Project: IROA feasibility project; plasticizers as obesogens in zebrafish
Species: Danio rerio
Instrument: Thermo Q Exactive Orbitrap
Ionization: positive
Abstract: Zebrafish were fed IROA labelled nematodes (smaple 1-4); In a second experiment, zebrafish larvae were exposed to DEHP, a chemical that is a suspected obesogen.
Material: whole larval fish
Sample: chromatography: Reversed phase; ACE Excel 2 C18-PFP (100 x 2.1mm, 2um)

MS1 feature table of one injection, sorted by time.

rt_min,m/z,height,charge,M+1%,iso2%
1.84,247.998,8.1e4,-,-,-
1.84,128.009,7.9e4,-,-,-
1.84,226.014,7.6e4,-,-,-
1.84,210.061,7.4e4,-,-,-
1.84,146.020,7.0e4,-,-,-
1.84,297.971,6.3e4,-,-,-
1.84,158.030,5.2e4,-,-,-
1.84,237.115,4.9e4,-,-,-
1.84,269.018,4.9e4,-,-,-
1.84,210.039,4.6e4,-,-,-
1.84,110.060,4.6e4,-,-,-
1.84,194.524,8.8e4,-,-,-
1.84,151.042,6.9e4,-,-,-
1.84,140.534,6.5e4,-,-,-
1.84,237.000,6.2e4,-,-,-
1.84,116.013,5.6e4,-,-,-
1.84,345.125,5.0e4,1,26,-
1.85,236.110,2.5e5,-,-,-
1.85,353.143,1.0e5,-,-,-
1.86,233.092,6.5e4,-,-,-
1.86,243.126,4.9e4,-,-,-
1.86,128.107,4.6e4,-,-,-
1.87,168.065,1.7e5,-,-,-
1.88,160.060,5.4e4,-,-,-
1.93,175.107,7.9e4,-,-,-
1.95,252.075,1.7e5,-,-,-
1.95,79.520,1.0e5,-,-,-
1.95,139.050,3.2e5,1,8,-
1.96,160.024,5.4e4,-,-,-
1.96,138.043,3.9e5,-,-,-
1.96,276.107,6.1e4,-,-,-
1.97,126.524,1.9e5,-,-,-
1.97,183.051,1.7e5,1,8,-
1.97,139.061,5.3e4,-,-,-
1.97,182.104,3.6e5,1,7,-
1.97,175.002,3.1e5,1,5,-
1.97,273.084,1.7e5,1,10,-
1.97,220.998,1.2e5,-,-,-
1.97,117.519,8.9e4,-,-,-
1.97,138.032,5.4e4,-,-,-
